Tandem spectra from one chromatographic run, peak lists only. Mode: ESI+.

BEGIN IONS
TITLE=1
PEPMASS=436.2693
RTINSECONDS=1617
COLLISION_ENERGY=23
89.0418 100
112.9703 93
292.2332 92
395.8100 91
142.1257 91
85.0606 91
383.9933 90
62.9925 87
314.7780 83
END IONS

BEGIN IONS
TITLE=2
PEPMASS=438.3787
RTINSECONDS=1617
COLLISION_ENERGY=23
239.1495 100
222.1844 65
88.9781 64
123.0524 61
408.1281 56
366.0797 53
50.0623 52
242.1985 51
END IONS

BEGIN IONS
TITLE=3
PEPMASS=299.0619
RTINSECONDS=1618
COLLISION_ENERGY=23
225.1273 100
299.0623 60
281.0527 42
225.8266 37
207.9127 35
77.0865 35
201.9530 33
END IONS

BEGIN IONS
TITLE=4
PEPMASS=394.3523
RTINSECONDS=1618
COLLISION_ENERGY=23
202.0888 100
109.9557 63
217.0922 61
180.1585 58
197.7651 56
END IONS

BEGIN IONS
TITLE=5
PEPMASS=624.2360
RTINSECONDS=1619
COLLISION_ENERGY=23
295.1037 100
115.1262 83
569.8323 79
83.0114 74
155.9087 73
233.0393 72
492.0938 72
83.9863 68
309.9688 64
499.2677 64
END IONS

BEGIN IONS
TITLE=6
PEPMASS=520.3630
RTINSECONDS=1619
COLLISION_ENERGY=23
469.3825 100
142.4043 95
106.0987 92
71.8416 89
68.9959 88
66.3698 87
166.3935 85
86.1919 84
115.5321 82
95.2631 82
124.3297 81
79.6789 81
88.3441 80
110.7329 79
172.2615 78
END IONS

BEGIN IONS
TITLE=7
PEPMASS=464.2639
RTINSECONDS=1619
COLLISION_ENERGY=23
202.0656 100
237.9012 57
143.1019 56
443.1872 54
208.0188 52
338.2352 47
END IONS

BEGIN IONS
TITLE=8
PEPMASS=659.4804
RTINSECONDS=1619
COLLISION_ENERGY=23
89.0598 100
133.0856 57
177.1119 51
404.9176 41
448.6866 39
510.5902 39
407.9484 36
629.6804 35
417.9389 35
426.0197 34
243.2156 33
END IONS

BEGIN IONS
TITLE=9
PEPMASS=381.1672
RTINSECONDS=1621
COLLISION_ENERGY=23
381.1672 100
114.8756 2
256.7188 2
251.7867 2
72.0727 2
END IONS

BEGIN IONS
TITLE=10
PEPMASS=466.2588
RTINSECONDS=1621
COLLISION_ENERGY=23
144.5148 100
96.5284 100
135.7239 95
289.9734 93
59.1050 92
103.2343 90
117.0877 89
155.2659 89
136.4809 86
100.3975 86
134.3217 83
END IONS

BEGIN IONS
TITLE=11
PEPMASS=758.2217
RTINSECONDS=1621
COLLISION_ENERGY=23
299.0617 100
503.1074 56
429.0881 55
415.0364 41
355.0702 40
359.0279 33
281.0511 32
239.0947 22
221.0847 15
225.0434 15
184.0737 13
341.0190 12
758.2205 11
149.0451 11
167.0555 9
295.1031 8
313.1135 5
563.0742 5
369.1230 5
676.3033 4
123.8815 4
106.9062 4
END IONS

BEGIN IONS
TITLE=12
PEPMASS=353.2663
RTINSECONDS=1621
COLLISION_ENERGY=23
353.2663 100
202.0889 4
167.2133 2
265.7157 2
END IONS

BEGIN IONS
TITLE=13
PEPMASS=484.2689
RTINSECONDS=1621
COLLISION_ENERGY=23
484.2740 100
133.0858 22
399.1759 14
284.3444 11
END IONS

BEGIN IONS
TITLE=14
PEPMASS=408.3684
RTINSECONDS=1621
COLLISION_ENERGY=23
306.1538 100
354.7766 92
61.0223 90
307.3742 88
172.9846 87
67.9244 85
END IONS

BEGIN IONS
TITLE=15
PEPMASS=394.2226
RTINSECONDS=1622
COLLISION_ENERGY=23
52.9155 100
275.1251 96
136.9187 78
333.6887 77
71.9699 76
END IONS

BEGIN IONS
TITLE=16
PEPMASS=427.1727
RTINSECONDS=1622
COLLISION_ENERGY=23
427.1726 100
202.0655 8
280.0454 6
51.0765 6
118.9135 6
348.0921 5
304.8494 5
233.1378 5
261.0957 5
278.1972 5
80.0919 5
405.9242 5
END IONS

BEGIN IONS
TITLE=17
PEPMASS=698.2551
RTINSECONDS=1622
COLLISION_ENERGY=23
295.1034 100
221.0844 85
369.1211 83
239.0950 80
202.0657 52
557.5078 39
344.1866 37
99.9697 36
133.0070 36
216.1686 34
END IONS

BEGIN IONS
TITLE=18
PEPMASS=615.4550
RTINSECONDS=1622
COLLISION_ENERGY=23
89.0599 100
133.0860 73
225.7852 41
344.2249 39
218.9945 36
311.0204 35
317.7969 34
96.8617 32
275.8225 31
END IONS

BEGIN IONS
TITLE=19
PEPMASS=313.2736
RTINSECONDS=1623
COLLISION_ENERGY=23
313.2737 100
299.0625 5
57.0698 3
97.9834 3
281.0517 3
60.0037 3
57.0336 3
127.9621 2
END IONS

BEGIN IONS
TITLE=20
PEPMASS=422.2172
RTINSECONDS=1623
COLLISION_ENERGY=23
180.2105 100
129.1270 96
325.3410 89
END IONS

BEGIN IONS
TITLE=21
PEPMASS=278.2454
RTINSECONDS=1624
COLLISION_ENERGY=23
278.2453 100
62.0335 4
273.2083 4
262.9850 4
END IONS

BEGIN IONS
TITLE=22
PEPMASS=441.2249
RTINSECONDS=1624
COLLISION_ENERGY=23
441.2245 100
324.1735 1
69.0420 1
228.9429 1
423.2880 1
321.0703 1
END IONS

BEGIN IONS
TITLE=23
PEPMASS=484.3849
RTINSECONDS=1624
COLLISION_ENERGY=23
133.0859 100
358.7803 64
309.8877 50
80.0016 50
283.1333 47
END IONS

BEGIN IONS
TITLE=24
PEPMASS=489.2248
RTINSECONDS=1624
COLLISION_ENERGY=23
489.2249 100
361.0746 3
262.2340 2
384.2666 2
155.1754 2
END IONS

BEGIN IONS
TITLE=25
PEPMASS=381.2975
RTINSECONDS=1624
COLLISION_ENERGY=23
381.2977 100
202.0659 9
94.9307 6
217.2736 6
127.8998 6
63.9856 6
143.0005 6
100.0668 6
86.0009 6
100.0710 5
END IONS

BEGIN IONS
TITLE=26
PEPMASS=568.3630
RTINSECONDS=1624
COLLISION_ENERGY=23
119.9381 100
88.9781 97
135.9564 85
557.2597 81
61.9030 80
196.9327 77
362.7005 75
END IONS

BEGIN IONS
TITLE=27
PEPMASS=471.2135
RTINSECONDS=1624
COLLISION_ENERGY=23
471.2141 100
117.9785 7
79.8931 6
366.0788 6
460.2802 6
105.9473 5
136.0162 5
END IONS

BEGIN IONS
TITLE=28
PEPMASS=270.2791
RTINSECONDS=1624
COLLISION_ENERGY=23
270.2791 100
76.9617 8
170.9413 7
158.1450 7
259.7459 7
83.9194 6
END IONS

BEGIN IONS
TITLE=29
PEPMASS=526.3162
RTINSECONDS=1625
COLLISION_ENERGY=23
327.2018 100
489.4957 73
61.9778 71
131.8269 69
248.1633 69
END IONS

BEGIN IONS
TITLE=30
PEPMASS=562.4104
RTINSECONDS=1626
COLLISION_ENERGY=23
312.8711 100
435.5588 97
215.8904 86
132.2287 77
300.0341 68
END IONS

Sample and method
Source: Homo sapiens
Instrument: Thermo Orbitrap Exploris 240
Study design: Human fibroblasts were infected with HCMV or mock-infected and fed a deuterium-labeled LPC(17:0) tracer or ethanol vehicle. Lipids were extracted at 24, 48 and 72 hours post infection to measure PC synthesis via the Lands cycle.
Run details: treatment: HCMV infection (TB40/E-GFP); strain: HFF-hTERT fibroblasts; material: cultured fibroblast cells; time: 72 hours post infection
Study: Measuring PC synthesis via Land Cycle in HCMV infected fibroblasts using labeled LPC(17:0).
